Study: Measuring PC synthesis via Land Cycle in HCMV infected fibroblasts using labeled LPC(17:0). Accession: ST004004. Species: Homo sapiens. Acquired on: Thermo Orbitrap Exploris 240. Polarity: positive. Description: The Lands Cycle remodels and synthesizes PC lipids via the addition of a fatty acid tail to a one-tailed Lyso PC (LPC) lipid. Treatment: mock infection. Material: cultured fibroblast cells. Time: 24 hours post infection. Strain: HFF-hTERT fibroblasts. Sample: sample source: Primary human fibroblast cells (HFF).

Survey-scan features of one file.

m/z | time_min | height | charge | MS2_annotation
782.4414 | 1.51 | 1.0e6 | 1 |
780.4444 | 1.52 | 9.3e5 | 1 |
273.1672 | 1.60 | 1.3e6 | 1 |
356.2795 | 1.62 | 1.1e6 | 1 | C20H38NO4+
331.2090 | 1.65 | 7.3e5 | 1 |
442.3374 | 1.80 | 7.2e5 | 1 |
267.1226 | 1.98 | 1.1e6 | 1 | C14H19O5+
440.2814 | 1.98 | 9.7e5 | 1 |
419.2404 | 1.99 | 8.2e5 | 1 |
558.4210 | 2.06 | 1.4e6 | 1 |
500.3793 | 2.06 | 9.8e5 | 1 |
616.4628 | 2.17 | 9.8e5 | - | C30H66NO11+
674.5045 | 2.39 | 6.8e5 | - |
502.2927 | 4.24 | 1.1e6 | 1 |
544.3397 | 4.25 | 9.1e5 | 1 | C28H51NO7P+
572.3344 | 4.37 | 6.7e5 | 1 |
496.3397 | 4.57 | 1.8e6 | 1 | LPC 16:0, C24H50NO7P [M+H]+
522.3553 | 4.59 | 1.8e6 | - | C26H53NO7P+
269.0993 | 4.61 | 5.2e6 | 1 |
241.0681 | 4.61 | 7.7e5 | 1 |
650.4388 | 4.92 | 1.3e6 | 1 |
256.2633 | 5.01 | 1.5e7 | 1 |
676.4541 | 5.01 | 1.4e6 | 1 |
674.4619 | 5.01 | 9.1e5 | 1 |
623.4523 | 5.02 | 9.2e5 | 2 |
654.3315 | 5.03 | 9.6e5 | 1 |
601.4393 | 5.03 | 6.9e5 | 2 |
637.3049 | 5.05 | 1.7e6 | 1 |
579.4261 | 5.06 | 6.8e5 | 2 |
369.2998 | 5.07 | 8.3e5 | 1 | C22H41O4+
530.4414 | 5.10 | 1.9e6 | 1 |
535.3967 | 5.10 | 9.1e5 | 1 |
614.5350 | 5.11 | 7.0e5 | 1 |
313.2736 | 5.13 | 2.0e6 | 1 | C19H37O3+
353.2662 | 5.16 | 2.5e6 | 1 |
524.3709 | 5.16 | 2.4e6 | 1 | LPC 18:0, C26H54NO7P [M+H]+
282.2791 | 5.18 | 2.9e6 | 1 |
725.5201 | 5.28 | 7.8e5 | 2 |
703.5071 | 5.31 | 1.0e6 | 2 |
413.3237 | 5.31 | 7.7e5 | 1 |
681.4939 | 5.32 | 1.3e6 | 2 |
659.4811 | 5.35 | 1.8e6 | 2 |
570.3998 | 5.35 | 8.4e5 | 1 |
637.4679 | 5.36 | 2.3e6 | 2 |
615.4549 | 5.39 | 2.5e6 | 2 |
593.4419 | 5.42 | 2.5e6 | 2 |
571.4288 | 5.44 | 2.2e6 | 2 |
549.4159 | 5.47 | 1.7e6 | 2 |
527.4027 | 5.48 | 1.2e6 | 2 |
339.2869 | 5.50 | 1.1e6 | 1 |
505.3896 | 5.51 | 9.2e5 | 2 |
992.7442 | 5.53 | 6.4e5 | 1 |
284.2946 | 5.55 | 1.6e7 | 1 |
948.7181 | 5.55 | 7.3e5 | 1 | C48H102NO16+
904.6916 | 5.58 | 8.8e5 | 1 |
381.2974 | 5.61 | 1.9e7 | 1 |
341.3049 | 5.61 | 1.6e7 | 1 |
359.3155 | 5.61 | 1.1e7 | 1 |
402.3385 | 5.61 | 2.6e6 | 1 |
407.2939 | 5.61 | 1.7e6 | 1 |
365.3025 | 5.61 | 1.2e6 | 1 |
285.2787 | 5.61 | 1.1e6 | 1 |
267.2682 | 5.61 | 9.5e5 | 1 | C18H35O+
742.6350 | 5.61 | 9.3e5 | 1 |
860.6653 | 5.61 | 9.3e5 | 1 |
429.2757 | 5.61 | 8.5e5 | 1 |
826.7286 | 5.61 | 7.5e5 | 1 |
451.3008 | 5.61 | 7.0e5 | 1 |
376.3421 | 5.61 | 6.9e5 | 1 |
401.3420 | 5.61 | 6.5e5 | 1 |
385.3119 | 5.61 | 6.4e5 | 1 |
739.6051 | 5.62 | 2.5e6 | 1 |
310.3103 | 5.64 | 7.0e5 | 1 |
816.6394 | 5.65 | 9.7e5 | 1 | C42H90NO13+
772.6134 | 5.69 | 7.9e5 | 1 |
402.3214 | 5.70 | 1.6e6 | 1 |
728.5876 | 5.72 | 6.5e5 | 1 |
401.3414 | 5.75 | 1.2e6 | 1 |
391.2842 | 5.88 | 2.5e7 | 1 |
492.4045 | 5.88 | 1.2e7 | 1 |
413.2661 | 5.88 | 9.4e6 | 1 |
478.3890 | 5.88 | 2.3e6 | 1 |
803.5422 | 5.88 | 1.8e6 | 1 |
279.1590 | 5.88 | 1.7e6 | 1 |
798.5868 | 5.88 | 6.9e5 | 1 |
371.3155 | 5.90 | 1.6e6 | 1 |
450.3577 | 5.90 | 1.4e6 | 1 |
367.3182 | 5.92 | 9.4e5 | 1 |
776.2314 | 5.94 | 6.4e5 | 1 |
1153.7194 | 5.96 | 2.8e6 | 1 |
1175.7013 | 5.96 | 1.5e6 | 1 |
312.3260 | 5.96 | 7.9e5 | 1 |
884.5422 | 5.99 | 8.0e5 | 1 |
338.3416 | 6.03 | 1.7e7 | 1 | C22H43NO [M+H]+
360.3236 | 6.03 | 1.2e6 | 1 |
558.4725 | 6.07 | 1.2e7 | 1 |
397.3312 | 6.07 | 5.8e6 | 1 | C24H45O4+
642.5663 | 6.07 | 5.3e6 | 1 |
563.4278 | 6.07 | 4.9e6 | 1 |
628.5507 | 6.07 | 9.4e5 | 1 |
